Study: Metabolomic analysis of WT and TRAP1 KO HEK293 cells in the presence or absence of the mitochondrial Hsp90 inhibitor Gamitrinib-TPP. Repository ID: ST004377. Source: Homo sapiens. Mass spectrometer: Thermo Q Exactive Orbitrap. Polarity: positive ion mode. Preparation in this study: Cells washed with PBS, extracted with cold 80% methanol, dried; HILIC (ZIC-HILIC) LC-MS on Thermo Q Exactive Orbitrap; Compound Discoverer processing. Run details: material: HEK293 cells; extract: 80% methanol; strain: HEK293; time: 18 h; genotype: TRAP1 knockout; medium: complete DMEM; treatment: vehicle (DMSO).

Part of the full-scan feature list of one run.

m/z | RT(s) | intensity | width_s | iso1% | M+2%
260.053 | 731 | 4.5e4 | 14 | - | -
268.103 | 731 | 2.5e4 | 35 | - | -
277.978 | 731 | 2.5e4 | 8 | - | -
299.960 | 731 | 1.9e4 | 6 | - | -
86.024 | 731 | 1.8e4 | 27 | - | -
173.021 | 732 | 1.4e5 | 15 | - | -
238.967 | 732 | 1.9e4 | 6 | - | -
281.993 | 732 | 1.6e4 | 8 | - | -
242.001 | 734 | 1.4e5 | 10 | - | -
381.103 | 734 | 9.4e4 | 13 | - | -
403.085 | 734 | 5.4e4 | 9 | - | -
195.003 | 734 | 4.3e4 | 12 | - | -
257.975 | 734 | 3.2e4 | 8 | - | -
277.046 | 734 | 3.1e4 | 9 | - | -
392.032 | 734 | 2.4e4 | 9 | - | -
261.051 | 734 | 2.2e4 | 6 | - | -
339.978 | 734 | 1.7e4 | 6 | - | -
176.067 | 734 | 1.7e4 | 8 | - | -
317.996 | 734 | 1.5e4 | 6 | - | -
235.993 | 735 | 1.7e5 | 9 | - | -
417.049 | 735 | 1.1e5 | 8 | - | -
395.067 | 735 | 8.2e4 | 8 | - | -
289.079 | 735 | 5.9e4 | 11 | - | -
298.101 | 735 | 5.0e4 | 12 | - | -
227.064 | 735 | 4.3e4 | 5 | - | -
79.021 | 735 | 3.8e4 | 441 | - | -
231.041 | 735 | 3.7e4 | 9 | - | -
204.134 | 735 | 3.7e4 | 20 | - | -
439.031 | 735 | 3.0e4 | 8 | - | -
433.024 | 735 | 1.9e4 | 5 | - | -
164.008 | 735 | 1.8e4 | 8 | - | -
269.074 | 735 | 1.7e4 | 5 | - | -
272.980 | 735 | 1.7e4 | 8 | - | -
214.011 | 736 | 1.4e5 | 10 | - | -
255.064 | 736 | 1.3e5 | 13 | - | -
267.038 | 736 | 1.2e5 | 9 | - | -
304.161 | 736 | 1.0e5 | 14 | - | -
142.026 | 736 | 8.9e4 | 32 | - | -
239.069 | 736 | 8.0e4 | 16 | - | -
277.139 | 736 | 4.0e4 | 14 | - | -
219.134 | 736 | 2.6e4 | 13 | - | -
289.020 | 736 | 2.3e4 | 5 | - | -
442.086 | 736 | 2.1e4 | 5 | - | -
173.165 | 736 | 1.6e4 | 14 | - | -
187.071 | 737 | 7.6e4 | 14 | - | -
373.085 | 737 | 6.7e4 | 9 | - | -
262.139 | 737 | 5.8e4 | 11 | - | -
453.037 | 737 | 5.6e4 | 7 | - | -
417.090 | 737 | 5.4e4 | 10 | - | -
406.038 | 737 | 3.2e4 | 7 | - | -
263.028 | 737 | 2.6e4 | 7 | - | -
293.990 | 737 | 2.2e4 | 11 | - | -
610.184 | 737 | 1.8e4 | 28 | - | -
129.054 | 737 | 1.5e4 | 23 | - | -
259.092 | 737 | 1.5e4 | 5 | - | -
431.055 | 739 | 1.6e5 | 7 | - | -
409.073 | 739 | 1.5e5 | 10 | 13 | -
209.059 | 739 | 1.5e5 | 15 | - | -
312.002 | 739 | 1.3e5 | 7 | - | -
191.066 | 739 | 6.9e4 | 16 | - | -
478.074 | 739 | 5.7e4 | 11 | - | -
105.074 | 739 | 4.0e4 | 58 | - | -
267.097 | 739 | 3.5e4 | 11 | - | -
239.064 | 739 | 3.1e4 | 10 | - | -
247.140 | 739 | 3.1e4 | 14 | - | -
182.032 | 739 | 2.6e4 | 54 | - | -
112.087 | 739 | 2.4e4 | 38 | - | -
294.090 | 739 | 2.3e4 | 23 | - | -
84.056 | 739 | 2.3e4 | 146 | - | -
280.102 | 739 | 2.1e4 | 12 | - | -
325.154 | 739 | 2.0e4 | 12 | - | -
236.073 | 739 | 1.9e4 | 10 | - | -
541.109 | 739 | 1.8e4 | 6 | - | -
560.078 | 739 | 1.7e4 | 9 | - | -
256.175 | 739 | 1.4e4 | 18 | - | -
456.092 | 740 | 1.4e5 | 15 | 14 | -
136.048 | 740 | 1.3e5 | 21 | - | -
505.027 | 740 | 1.3e5 | 9 | - | -
172.116 | 740 | 5.7e4 | 63 | - | -
223.084 | 740 | 4.1e4 | 9 | - | -
508.099 | 740 | 3.2e4 | 10 | - | -
152.022 | 740 | 3.1e4 | 17 | - | -
703.160 | 740 | 3.0e4 | 10 | - | -
88.021 | 740 | 2.7e4 | 16 | - | -
143.082 | 740 | 2.7e4 | 435 | - | -
449.032 | 740 | 2.7e4 | 17 | - | -
157.097 | 740 | 2.4e4 | 127 | - | -
236.029 | 740 | 2.1e4 | 18 | - | -
225.134 | 740 | 2.0e4 | 78 | - | -
216.066 | 740 | 1.9e4 | 13 | - | -
489.024 | 740 | 1.7e4 | 10 | - | -
249.999 | 741 | 1.8e5 | 20 | - | -
137.046 | 741 | 8.0e4 | 436 | - | -
261.120 | 741 | 7.2e4 | 31 | - | -
195.123 | 741 | 6.2e4 | 403 | - | -
220.081 | 741 | 5.4e4 | 21 | - | -
132.066 | 741 | 5.3e4 | 230 | - | -
158.045 | 741 | 5.1e4 | 17 | - | -
131.082 | 741 | 4.4e4 | 442 | - | -
226.073 | 741 | 3.7e4 | 16 | - | -
667.127 | 741 | 3.4e4 | 12 | - | -
250.092 | 741 | 2.9e4 | 12 | - | -
133.105 | 741 | 2.6e4 | 193 | - | -
203.183 | 741 | 2.5e4 | 36 | - | -
157.134 | 741 | 2.4e4 | 435 | - | -
341.028 | 741 | 2.3e4 | 18 | - | -
98.984 | 741 | 2.0e4 | 7 | - | -
169.097 | 741 | 2.0e4 | 25 | - | -
202.144 | 741 | 1.5e4 | 38 | - | -
184.084 | 742 | 4.1e4 | 17 | - | -
227.060 | 742 | 3.9e4 | 22 | - | -
126.066 | 742 | 3.6e4 | 438 | - | -
661.611 | 742 | 3.5e4 | 9 | - | -
869.095 | 742 | 3.4e4 | 11 | - | -
227.125 | 742 | 2.8e4 | 6 | - | -
153.066 | 742 | 2.5e4 | 24 | - | -
304.175 | 742 | 2.4e4 | 296 | - | -
645.146 | 743 | 1.7e5 | 11 | 18 | -
483.045 | 743 | 1.3e5 | 17 | - | -
180.087 | 743 | 6.2e4 | 44 | - | -
461.035 | 743 | 6.0e4 | 16 | - | -
199.181 | 743 | 4.8e4 | 26 | - | -
761.613 | 743 | 4.6e4 | 7 | - | -
716.063 | 743 | 4.2e4 | 15 | - | -
75.055 | 743 | 3.7e4 | 439 | - | -
698.051 | 743 | 3.7e4 | 10 | - | -
373.322 | 743 | 3.2e4 | 410 | - | -
672.067 | 743 | 2.9e4 | 6 | - | -
108.068 | 743 | 2.9e4 | 82 | - | -
700.059 | 743 | 2.6e4 | 10 | - | -
166.026 | 743 | 2.5e4 | 9 | - | -
242.284 | 743 | 2.5e4 | 68 | - | -
154.123 | 743 | 2.1e4 | 112 | - | -
239.149 | 743 | 2.1e4 | 83 | - | -
202.107 | 743 | 1.7e4 | 414 | - | -
72.898 | 743 | 1.6e4 | 9 | - | -
867.131 | 745 | 1.9e5 | 11 | 28 | -
467.043 | 745 | 9.7e4 | 18 | - | -
678.078 | 745 | 9.5e4 | 13 | - | -
276.155 | 745 | 6.7e4 | 20 | - | -
122.995 | 745 | 6.6e4 | 13 | - | -
676.070 | 745 | 6.4e4 | 13 | - | -
224.073 | 745 | 6.1e4 | 15 | - | -
750.623 | 745 | 4.8e4 | 9 | - | -
681.179 | 745 | 4.7e4 | 12 | - | -
889.113 | 745 | 4.5e4 | 11 | - | -
125.000 | 745 | 4.4e4 | 15 | - | -
126.077 | 745 | 4.1e4 | 21 | - | -
878.163 | 745 | 4.1e4 | 9 | - | -
550.578 | 745 | 4.0e4 | 7 | - | -
856.180 | 745 | 3.9e4 | 11 | - | -
133.074 | 745 | 3.9e4 | 13 | - | -
170.058 | 745 | 3.8e4 | 20 | - | -
508.171 | 745 | 3.7e4 | 11 | - | -
264.054 | 745 | 3.6e4 | 13 | - | -
667.087 | 745 | 3.5e4 | 7 | - | -
264.039 | 745 | 3.3e4 | 29 | - | -
183.062 | 745 | 2.9e4 | 59 | - | -
322.016 | 745 | 2.8e4 | 16 | - | -
343.164 | 745 | 2.8e4 | 12 | - | -
127.112 | 745 | 2.6e4 | 419 | - | -
133.086 | 745 | 2.5e4 | 64 | - | -
164.107 | 745 | 2.2e4 | 147 | - | -
171.138 | 745 | 2.0e4 | 397 | - | -
194.032 | 746 | 1.5e5 | 13 | - | -
215.158 | 746 | 1.2e5 | 446 | - | -
257.042 | 746 | 9.8e4 | 15 | - | -
194.085 | 746 | 9.4e4 | 13 | - | -
325.043 | 746 | 6.4e4 | 15 | - | -
142.123 | 746 | 5.5e4 | 432 | - | -
606.144 | 746 | 5.0e4 | 10 | - | -
452.133 | 746 | 4.9e4 | 9 | - | -
756.139 | 746 | 4.4e4 | 6 | - | -
310.095 | 746 | 4.4e4 | 23 | - | -
650.620 | 746 | 4.2e4 | 6 | - | -
175.053 | 746 | 3.7e4 | 17 | - | -
70.456 | 746 | 3.4e4 | 9 | - | -
125.107 | 746 | 3.4e4 | 435 | - | -
111.092 | 746 | 3.0e4 | 303 | - | -
160.043 | 746 | 2.9e4 | 17 | - | -
400.244 | 746 | 2.5e4 | 36 | - | -
730.161 | 746 | 2.3e4 | 9 | - | -
720.077 | 746 | 2.2e4 | 11 | - | -
210.077 | 746 | 1.8e4 | 6 | - | -
70.455 | 746 | 1.5e4 | 7 | - | -
325.102 | 747 | 1.6e5 | 12 | - | -
343.112 | 747 | 1.2e5 | 11 | - | -
519.126 | 747 | 9.9e4 | 16 | 11 | -
258.110 | 747 | 8.9e4 | 22 | - | -
123.979 | 747 | 6.4e4 | 12 | - | -
185.071 | 747 | 5.6e4 | 18 | - | -
465.110 | 747 | 5.1e4 | 13 | - | -
165.006 | 747 | 4.6e4 | 12 | - | -
645.105 | 747 | 4.4e4 | 11 | - | -
239.031 | 747 | 4.0e4 | 12 | - | -
315.079 | 747 | 3.6e4 | 10 | - | -
231.988 | 747 | 3.5e4 | 18 | - | -
223.059 | 747 | 3.0e4 | 22 | - | -
155.081 | 747 | 3.0e4 | 22 | - | -
320.020 | 747 | 2.9e4 | 14 | - | -
